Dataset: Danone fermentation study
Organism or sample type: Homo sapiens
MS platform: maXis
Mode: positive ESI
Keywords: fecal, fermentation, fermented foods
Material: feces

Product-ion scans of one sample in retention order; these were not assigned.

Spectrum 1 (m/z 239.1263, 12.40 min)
91.0539 10
105.0344 55
106.0394 8
163.0752 100
164.0773 11
170.9108 10
174.9824 10
178.9509 14
191.9251 7
195.0072 9
195.0445 10
197.1266 7
197.7759 11
198.9595 10
200.9527 19
205.9371 9
211.9508 6
215.0179 7

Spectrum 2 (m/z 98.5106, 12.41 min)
78.0204 13
80.9703 10
87.0042 100
87.0620 13
96.0078 91

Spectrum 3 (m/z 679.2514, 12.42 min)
164.0580 4
337.0052 4
337.0624 6
337.1055 71
338.1093 13
339.1027 4
365.1353 100
365.2169 4
366.0918 5
366.1380 32
433.0323 4
464.9701 4
475.9584 3
529.8795 4
560.0989 4
570.0889 4
583.2178 4
635.9749 4

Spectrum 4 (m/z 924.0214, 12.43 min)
247.9326 5
565.9576 4
677.9777 7
789.9911 10
922.0111 100
924.0185 3

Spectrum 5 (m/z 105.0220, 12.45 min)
77.0367 61
95.0491 100
99.5166 38

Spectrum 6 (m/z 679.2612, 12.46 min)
236.8559 3
243.0938 5
337.0769 4
337.1096 32
339.1089 4
365.1360 100
366.1394 24
478.9888 4
549.9694 3
617.7570 3
621.3298 3
637.5310 3

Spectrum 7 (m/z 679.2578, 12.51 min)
105.0309 5
337.1034 90
338.1104 21
365.1376 100
365.3726 6
366.1403 31
367.1449 3
435.9280 4
442.7742 4
467.3517 5
472.4814 3
507.0644 4
523.1422 3
556.2753 3
577.8106 4
607.3004 3
629.7908 4
630.6445 3

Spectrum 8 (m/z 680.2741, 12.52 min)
105.0315 3
163.0747 6
242.2586 4
310.9085 4
337.0598 3
337.1040 59
337.1491 4
338.1065 7
365.0813 9
365.1343 100
366.1341 18
367.1479 7
464.4471 4
499.8265 4
518.3608 4
552.9337 3
604.4862 4
607.2359 3

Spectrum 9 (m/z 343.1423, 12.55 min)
105.0318 35
106.0364 6
133.1113 3
163.0737 100
164.0804 15
230.8768 3
298.8910 5
301.8745 3

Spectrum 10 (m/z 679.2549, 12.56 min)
257.0075 3
337.1050 55
338.1125 12
353.8419 5
364.4289 4
365.1355 100
366.1406 48
368.1451 3
492.3237 4
494.2231 3
550.9473 4
553.2141 4
575.6296 4
637.5544 3
648.3951 3

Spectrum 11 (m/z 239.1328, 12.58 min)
105.0351 35
117.0923 7
146.9608 7
149.0620 11
154.9984 10
163.0768 100
176.0798 7
178.0028 9
178.9509 11
179.0719 7
181.1025 6
188.9222 6
193.9209 8
210.9937 9
211.9402 24
215.9085 10
216.9209 11
235.0005 5

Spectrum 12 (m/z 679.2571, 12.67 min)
105.0334 3
140.0675 3
222.0999 4
336.0242 3
337.1054 25
338.1075 13
365.1350 100
366.1388 20
442.7890 4
524.8755 3
569.1465 3

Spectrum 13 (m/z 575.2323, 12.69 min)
221.9462 7
233.0833 32
261.1113 38
262.1069 11
337.0475 12
337.1023 100
338.1085 19
358.0985 9
362.8617 10
362.9868 8
365.1382 86
366.1420 28
367.1467 8
433.3752 10
457.8140 8
477.0743 10
506.9053 11
529.8960 9

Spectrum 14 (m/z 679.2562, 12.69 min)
325.6842 3
337.1051 47
338.1069 19
364.7048 4
364.9973 3
365.1369 100
366.1383 26
367.1410 3
408.0617 3
420.7826 3
467.0647 4
592.2710 5
637.0385 4

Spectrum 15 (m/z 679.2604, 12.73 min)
149.0593 3
166.0809 3
291.3389 3
336.0643 4
337.1033 74
338.1105 18
365.0913 4
365.1376 100
366.1429 14
367.1560 4
452.8406 3
501.4661 3
561.4607 4

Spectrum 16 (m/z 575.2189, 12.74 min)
261.1096 51
262.1202 12
337.0696 11
337.1032 100
338.1092 14
365.1360 96
366.1385 40
367.1330 14
397.0308 12
399.0659 9
427.9512 9
434.0765 10
445.7182 9
446.4507 8
465.9252 11
485.2603 9
495.7126 8
495.9475 9

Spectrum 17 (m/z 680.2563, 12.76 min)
184.0749 4
199.1397 4
294.7355 3
337.1055 54
338.1066 7
365.1356 100
366.1437 16
367.1385 4
374.8883 4
403.9162 3
467.0041 4
488.9383 4
522.1227 3
599.0204 3
604.0032 3
626.8145 3

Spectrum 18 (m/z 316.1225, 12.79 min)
105.0339 12
149.0595 100
150.0638 11

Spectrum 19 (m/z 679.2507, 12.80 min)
233.0822 4
324.9305 3
337.1050 52
338.1098 16
353.0598 3
360.0379 4
365.0912 5
365.1373 100
366.0936 3
366.1404 23
367.1426 5
512.0659 5
561.3469 3
572.7457 3
589.8840 3
639.7313 3

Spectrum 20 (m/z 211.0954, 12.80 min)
84.9590 4
105.0331 46
149.0594 100
150.0622 14
170.9146 3
188.9245 3
193.9268 5

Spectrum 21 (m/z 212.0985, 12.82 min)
105.0332 31
106.0329 4
125.9833 5
149.0318 4
149.0592 100
150.0637 19
173.0166 3

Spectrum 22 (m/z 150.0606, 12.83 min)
95.0471 6
105.0331 83
106.0291 11
107.0372 6
132.0030 14
133.9267 7
146.9774 8
150.0639 100

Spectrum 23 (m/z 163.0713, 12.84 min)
95.0499 5
105.0327 54
107.0423 5
119.9739 13
131.9632 5
135.9856 5
147.9870 7
163.0749 100

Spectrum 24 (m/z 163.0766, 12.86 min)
78.9967 5
95.0495 10
105.0329 58
106.0368 10
134.0987 5
138.0318 10
138.9850 4
163.0751 100

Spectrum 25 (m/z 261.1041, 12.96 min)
105.0318 92
117.0473 74
143.1058 79
172.9478 82
183.0337 50
209.1130 42
214.9890 63
230.0997 100
251.8724 50

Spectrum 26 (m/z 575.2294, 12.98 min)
105.0337 16
149.0582 10
163.9917 7
233.0713 10
261.1095 48
285.0639 8
337.0391 8
337.1042 100
338.0771 8
343.9966 7
365.1358 74
366.1443 16
368.0162 7
410.9023 6
456.4437 6
532.9290 6
535.9702 8
540.5098 11

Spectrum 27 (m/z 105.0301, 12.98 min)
77.0372 14
95.0502 18
105.0337 100

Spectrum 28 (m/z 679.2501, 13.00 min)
149.0657 7
226.9418 3
280.9699 3
321.8969 4
337.1048 60
338.1052 14
349.7871 4
365.0493 4
365.1356 100
366.1385 31
367.1118 5
367.1411 6
486.8970 4
492.3012 3
584.9601 3
585.5286 3
657.7250 4
660.5502 3
